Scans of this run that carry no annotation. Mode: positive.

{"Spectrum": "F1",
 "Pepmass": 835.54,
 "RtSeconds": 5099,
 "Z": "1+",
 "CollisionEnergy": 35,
 "ions": [[309.53,23],[377.53,26],[493.08,29],[498.47,26],[549.37,29],[588.30,46],[591.37,39],[597.09,27],[635.27,39],[654.70,34],[686.37,23],[702.19,23],[703.03,34],[705.45,65],[716.07,29],[775.11,33],[789.28,40],[817.65,100]]}

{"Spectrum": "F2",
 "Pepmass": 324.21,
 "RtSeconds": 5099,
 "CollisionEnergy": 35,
 "ions": [[212.13,3],[268.13,100]]}

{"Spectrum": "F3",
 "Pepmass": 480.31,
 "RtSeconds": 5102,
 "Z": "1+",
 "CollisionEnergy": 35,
 "ions": [[339.41,100],[462.20,23]]}

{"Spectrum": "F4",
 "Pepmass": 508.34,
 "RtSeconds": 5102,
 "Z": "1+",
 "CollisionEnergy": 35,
 "ions": [[184.05,35],[388.46,15],[389.44,2],[489.82,5],[490.51,100]]}

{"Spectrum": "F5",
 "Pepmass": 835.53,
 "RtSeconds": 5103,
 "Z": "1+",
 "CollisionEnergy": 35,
 "ions": [[355.20,13],[405.09,13],[469.23,17],[510.41,25],[553.75,13],[567.21,15],[573.53,27],[647.68,17],[665.26,19],[669.54,27],[677.70,12],[733.02,28],[745.66,23],[762.14,15],[775.25,21],[791.35,20],[816.69,27],[817.77,100]]}

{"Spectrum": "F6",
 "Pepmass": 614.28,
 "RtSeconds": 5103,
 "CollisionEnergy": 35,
 "ions": [[309.33,32],[350.74,41],[382.51,27],[455.20,26],[496.82,30],[539.22,33],[540.42,28],[554.60,40],[559.62,36],[565.35,26],[568.16,57],[572.34,100],[579.14,37],[584.80,36],[591.77,34],[595.85,75],[597.00,51],[604.83,31]]}

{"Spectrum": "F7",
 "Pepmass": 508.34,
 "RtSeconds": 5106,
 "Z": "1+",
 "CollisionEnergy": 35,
 "ions": [[183.96,39],[388.49,22],[389.55,2],[490.40,100]]}

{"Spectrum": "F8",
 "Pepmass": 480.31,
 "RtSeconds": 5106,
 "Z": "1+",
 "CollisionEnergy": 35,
 "ions": [[308.53,3],[339.31,100],[462.16,34]]}

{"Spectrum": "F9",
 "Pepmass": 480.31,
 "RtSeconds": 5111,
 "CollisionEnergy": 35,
 "ions": [[308.43,3],[339.36,100],[421.53,2],[462.19,30]]}

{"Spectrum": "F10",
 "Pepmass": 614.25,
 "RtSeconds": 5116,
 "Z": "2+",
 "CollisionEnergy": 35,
 "ions": [[284.96,22],[359.09,20],[434.22,19],[440.31,19],[495.76,28],[510.54,18],[513.03,22],[547.39,23],[551.46,18],[555.22,44],[556.21,36],[561.28,18],[567.39,27],[572.35,45],[582.27,32],[595.65,100],[596.46,48],[597.36,43]]}

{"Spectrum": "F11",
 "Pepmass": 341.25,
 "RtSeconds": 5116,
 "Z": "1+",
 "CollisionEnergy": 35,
 "ions": [[108.86,4],[174.99,2],[247.16,4],[255.20,2],[297.14,2],[301.11,3],[307.23,6],[315.12,2],[324.58,13],[325.23,100]]}

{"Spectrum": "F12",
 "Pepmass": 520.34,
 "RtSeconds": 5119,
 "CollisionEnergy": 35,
 "ions": [[184.01,36],[502.44,100]]}

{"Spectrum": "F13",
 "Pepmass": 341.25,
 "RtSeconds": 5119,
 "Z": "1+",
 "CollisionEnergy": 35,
 "ions": [[108.98,2],[120.97,6],[135.08,7],[149.08,3],[156.93,2],[173.02,2],[231.01,5],[245.24,3],[247.31,8],[295.31,2],[299.25,3],[305.22,4],[323.23,100]]}

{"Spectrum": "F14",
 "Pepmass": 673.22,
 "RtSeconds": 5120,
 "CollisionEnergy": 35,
 "ions": [[365.26,24],[381.16,31],[436.13,20],[464.39,21],[497.21,22],[505.57,25],[523.85,20],[576.66,18],[582.48,28],[611.67,37],[613.58,25],[615.48,53],[627.46,26],[631.52,32],[637.10,39],[654.40,100],[655.34,93],[664.44,27]]}

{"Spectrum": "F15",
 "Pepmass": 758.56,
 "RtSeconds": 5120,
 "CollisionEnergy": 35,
 "ions": [[281.21,60],[311.79,22],[333.32,21],[341.18,38],[477.25,20],[502.41,29],[532.31,18],[578.11,59],[598.46,23],[601.37,26],[615.73,37],[616.36,16],[691.42,35],[704.60,20],[720.17,16],[722.70,37],[731.19,39],[740.09,100]]}

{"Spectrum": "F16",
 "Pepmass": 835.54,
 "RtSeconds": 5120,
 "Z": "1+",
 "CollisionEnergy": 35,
 "ions": [[291.45,54],[380.99,42],[411.07,59],[449.41,55],[482.43,41],[497.65,61],[499.54,46],[507.39,100],[510.39,64],[557.41,95],[650.61,55],[677.02,64],[733.41,81],[737.77,48],[764.72,76],[788.93,69],[799.32,62],[816.85,76]]}

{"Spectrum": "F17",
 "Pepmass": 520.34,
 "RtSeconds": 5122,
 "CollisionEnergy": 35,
 "ions": [[184.09,34],[502.39,100]]}

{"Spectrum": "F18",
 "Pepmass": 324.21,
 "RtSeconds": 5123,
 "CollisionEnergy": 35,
 "ions": [[212.08,4],[268.15,100]]}

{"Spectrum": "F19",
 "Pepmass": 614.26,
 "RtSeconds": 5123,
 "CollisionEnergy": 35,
 "ions": [[308.42,23],[311.59,36],[367.37,16],[379.35,23],[422.42,21],[497.25,20],[524.67,18],[531.09,17],[534.09,21],[537.99,22],[549.23,22],[559.92,17],[572.44,100],[579.26,42],[582.02,25],[595.39,46],[596.20,51],[597.23,87]]}

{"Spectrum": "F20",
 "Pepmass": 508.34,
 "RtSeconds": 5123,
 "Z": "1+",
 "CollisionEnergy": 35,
 "ions": [[184.00,31],[185.08,7],[388.44,19],[389.59,7],[395.29,2],[435.30,4],[449.48,3],[451.20,4],[473.33,2],[490.53,31],[491.40,100]]}

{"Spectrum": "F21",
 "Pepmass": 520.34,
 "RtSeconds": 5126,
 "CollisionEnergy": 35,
 "ions": [[184.04,36],[502.41,100]]}

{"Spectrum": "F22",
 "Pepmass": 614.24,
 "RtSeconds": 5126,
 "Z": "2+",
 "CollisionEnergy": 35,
 "ions": [[262.19,16],[399.86,20],[407.26,17],[458.72,15],[483.37,36],[485.56,18],[540.56,25],[553.35,17],[554.62,21],[567.67,29],[572.17,72],[573.26,16],[578.35,41],[583.25,19],[592.10,17],[595.25,71],[596.20,22],[597.26,100]]}

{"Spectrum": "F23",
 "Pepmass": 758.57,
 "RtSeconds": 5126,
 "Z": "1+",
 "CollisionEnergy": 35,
 "ions": [[346.20,41],[379.58,30],[380.34,16],[401.35,28],[410.61,25],[438.11,20],[496.59,23],[502.51,35],[540.43,16],[566.50,31],[610.38,27],[624.40,34],[672.35,22],[677.21,18],[702.16,36],[713.89,21],[722.51,40],[740.23,100]]}

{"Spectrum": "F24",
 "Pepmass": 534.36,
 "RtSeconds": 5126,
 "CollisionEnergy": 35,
 "ions": [[184.06,100],[247.00,2],[271.11,2],[293.51,3],[355.25,2],[367.41,2],[405.33,2],[429.46,2],[450.42,2],[463.74,3],[473.53,2],[476.66,4],[498.44,3],[516.43,84],[517.26,7]]}

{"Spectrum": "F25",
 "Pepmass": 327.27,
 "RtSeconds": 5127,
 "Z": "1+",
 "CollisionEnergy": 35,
 "ions": [[94.91,2],[111.12,2],[129.14,5],[130.07,2],[144.01,2],[156.10,3],[213.12,2],[214.02,4],[227.34,3],[228.13,6],[250.25,6],[282.35,8],[292.15,4],[300.11,3],[309.29,8],[310.25,100],[311.20,2]]}

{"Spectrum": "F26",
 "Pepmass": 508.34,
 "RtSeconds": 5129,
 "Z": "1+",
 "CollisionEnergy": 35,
 "ions": [[184.10,37],[388.52,16],[389.60,4],[490.50,100]]}

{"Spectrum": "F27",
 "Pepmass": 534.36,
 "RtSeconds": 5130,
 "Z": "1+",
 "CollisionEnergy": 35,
 "ions": [[178.82,3],[184.08,100],[233.10,3],[293.19,2],[343.22,4],[406.27,3],[418.60,2],[420.62,3],[459.38,2],[463.33,3],[473.32,7],[476.23,3],[485.39,2],[488.32,10],[499.26,5],[505.11,3],[516.45,95],[530.60,3]]}

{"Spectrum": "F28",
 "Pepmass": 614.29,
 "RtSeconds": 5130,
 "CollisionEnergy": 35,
 "ions": [[313.18,55],[348.19,59],[353.19,60],[357.38,61],[379.36,46],[484.12,51],[493.41,52],[499.34,60],[507.44,74],[511.34,54],[556.53,61],[565.45,55],[567.59,46],[571.78,53],[573.05,53],[595.49,100],[596.58,67],[597.59,66]]}

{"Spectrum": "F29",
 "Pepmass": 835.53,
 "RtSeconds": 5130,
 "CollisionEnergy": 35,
 "ions": [[270.95,64],[337.50,51],[421.20,47],[422.29,100],[459.26,44],[485.55,46],[498.68,62],[513.49,47],[547.46,97],[589.28,42],[647.30,44],[659.26,64],[688.75,53],[691.57,48],[704.18,44],[775.65,78],[789.81,78],[816.48,65]]}

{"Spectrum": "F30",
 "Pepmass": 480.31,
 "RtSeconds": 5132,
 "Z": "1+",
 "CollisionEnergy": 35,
 "ions": [[308.47,2],[339.33,82],[419.19,7],[462.18,100]]}

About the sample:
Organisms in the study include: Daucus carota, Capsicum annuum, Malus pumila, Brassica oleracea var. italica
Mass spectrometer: LTQ-FT (Thermo Fisher Scientific)
Sample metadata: tissue: peeled fruit; isolate: KDRI2022_SE62_KP010; organism: Citrus unshiu
Project: LC-MS analysis of 15 vegetables and fruits
